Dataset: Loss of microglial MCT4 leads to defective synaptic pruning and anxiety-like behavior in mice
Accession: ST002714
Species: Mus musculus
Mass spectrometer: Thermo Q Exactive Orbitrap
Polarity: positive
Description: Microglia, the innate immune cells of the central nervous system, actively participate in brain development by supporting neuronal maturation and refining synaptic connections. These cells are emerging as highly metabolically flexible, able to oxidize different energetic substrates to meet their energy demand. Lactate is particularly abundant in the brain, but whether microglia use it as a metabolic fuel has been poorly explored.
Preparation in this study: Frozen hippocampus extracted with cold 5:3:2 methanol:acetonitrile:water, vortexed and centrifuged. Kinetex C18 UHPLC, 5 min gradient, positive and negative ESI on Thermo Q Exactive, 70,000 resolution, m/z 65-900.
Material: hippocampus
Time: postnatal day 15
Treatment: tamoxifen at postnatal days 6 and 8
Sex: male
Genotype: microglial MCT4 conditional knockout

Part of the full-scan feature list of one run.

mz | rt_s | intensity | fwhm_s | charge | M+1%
330.228 | 116 | 4.0e4 | 2 | - | -
282.279 | 116 | 4.0e4 | 2 | - | -
81.505 | 116 | 3.9e4 | 7 | - | -
84.731 | 116 | 3.3e4 | 6 | - | -
773.529 | 116 | 3.3e4 | 4 | 1 | 67
768.589 | 116 | 3.2e4 | 4 | - | -
650.440 | 116 | 3.0e4 | 6 | - | -
89.617 | 116 | 3.0e4 | 4 | - | -
86.097 | 116 | 2.9e4 | 3 | - | -
89.841 | 116 | 2.8e4 | 6 | - | -
409.258 | 116 | 2.8e4 | 6 | - | -
87.399 | 116 | 2.6e4 | 7 | - | -
414.755 | 116 | 2.6e4 | 4 | - | -
794.568 | 116 | 2.5e4 | 5 | 1 | 67
184.069 | 116 | 2.5e4 | 5 | - | -
622.408 | 116 | 2.5e4 | 3 | - | -
421.770 | 116 | 2.5e4 | 2 | - | -
81.617 | 116 | 2.4e4 | 4 | - | -
428.374 | 116 | 2.4e4 | 5 | - | -
778.575 | 116 | 2.4e4 | 3 | - | -
81.070 | 116 | 2.2e4 | 2 | - | -
169.123 | 116 | 2.1e4 | 2 | - | -
861.514 | 116 | 1.9e4 | 3 | - | -
812.551 | 116 | 1.7e4 | 2 | 1 | 44
788.549 | 116 | 1.6e4 | 2 | - | -
127.076 | 116 | 1.6e4 | 3 | - | -
327.272 | 116 | 1.6e4 | 3 | - | -
343.267 | 116 | 1.5e4 | 3 | - | -
125.000 | 116 | 1.5e4 | 4 | - | -
269.211 | 116 | 1.4e4 | 3 | - | -
190.144 | 116 | 1.4e4 | 4 | - | -
620.392 | 116 | 1.4e4 | 4 | - | -
89.729 | 116 | 1.4e4 | 5 | - | -
751.573 | 116 | 1.4e4 | 3 | - | -
209.013 | 116 | 1.3e4 | 3 | - | -
228.008 | 116 | 1.3e4 | 5 | - | -
706.539 | 116 | 4.6e5 | 7 | 1 | 47
84.508 | 116 | 2.9e5 | 2 | - | -
834.601 | 116 | 1.9e5 | 8 | 1 | 56
832.585 | 116 | 1.5e5 | 7 | 1 | 56
520.340 | 116 | 9.3e4 | 2 | 1 | 34
184.074 | 116 | 6.9e4 | 7 | - | -
86.951 | 116 | 6.9e4 | 4 | - | -
730.539 | 116 | 4.4e4 | 4 | 1 | 54
332.331 | 116 | 4.0e4 | 4 | - | -
746.569 | 116 | 3.9e4 | 9 | 1 | 67
84.284 | 116 | 3.1e4 | 4 | - | -
718.574 | 116 | 2.7e4 | 7 | - | -
745.557 | 116 | 2.6e4 | 5 | - | -
718.540 | 116 | 2.3e4 | 6 | - | -
427.361 | 116 | 2.2e4 | 3 | - | -
78.503 | 116 | 2.0e4 | 3 | - | -
356.795 | 116 | 1.9e4 | 6 | - | -
720.553 | 116 | 1.5e4 | 2 | - | -
134.045 | 116 | 1.4e4 | 3 | - | -
411.304 | 116 | 1.2e4 | 3 | - | -
780.587 | 116 | 1.2e4 | 4 | - | -
81.729 | 116 | 9.8e3 | 5 | - | -
81.617 | 117 | 1.5e4 | 6 | - | -
335.222 | 117 | 4.0e4 | 2 | - | -
317.212 | 117 | 1.7e4 | 3 | - | -
766.532 | 117 | 1.3e4 | 6 | - | -
370.259 | 117 | 2.2e4 | 1 | - | -
110.522 | 118 | 2.7e5 | 1 | - | -
214.180 | 118 | 3.9e4 | 2 | - | -
374.212 | 118 | 8.1e4 | 2 | 1 | 36
426.358 | 118 | 6.5e4 | 7 | - | -
86.951 | 118 | 4.2e4 | 4 | - | -
99.081 | 118 | 2.7e4 | 3 | - | -
132.035 | 118 | 2.2e4 | 2 | - | -
84.284 | 118 | 1.9e4 | 2 | - | -
89.617 | 118 | 1.9e4 | 2 | - | -
78.503 | 118 | 1.4e4 | 4 | - | -
333.335 | 118 | 1.1e4 | 3 | - | -
296.259 | 118 | 8.4e3 | 2 | - | -
151.112 | 118 | 8.3e3 | 2 | - | -
87.510 | 118 | 7.0e3 | 4 | - | -
719.543 | 118 | 6.4e3 | 3 | - | -
775.035 | 118 | 5.7e3 | 4 | - | -
430.269 | 118 | 4.9e3 | 3 | - | -
84.057 | 119 | 3.6e5 | 2 | - | -
83.063 | 119 | 2.6e5 | 2 | - | -
84.508 | 119 | 1.8e5 | 3 | - | -
104.107 | 119 | 8.6e4 | 2 | - | -
295.227 | 119 | 3.5e4 | 2 | - | -
125.096 | 119 | 3.0e4 | 2 | - | -
482.324 | 119 | 2.4e4 | 3 | - | -
242.926 | 119 | 1.7e4 | 2 | - | -
90.507 | 119 | 1.7e4 | 3 | - | -
313.237 | 119 | 1.6e4 | 2 | - | -
800.550 | 119 | 1.5e4 | 2 | - | -
90.177 | 119 | 1.4e4 | 4 | - | -
766.575 | 119 | 1.2e4 | 3 | - | -
816.554 | 119 | 1.1e4 | 3 | - | -
258.900 | 119 | 8.1e3 | 5 | - | -
89.953 | 119 | 7.4e3 | 4 | - | -
87.174 | 119 | 6.9e3 | 4 | - | -
634.409 | 119 | 6.6e3 | 3 | - | -
213.142 | 119 | 5.5e3 | 4 | - | -
331.248 | 119 | 4.8e4 | 2 | - | -
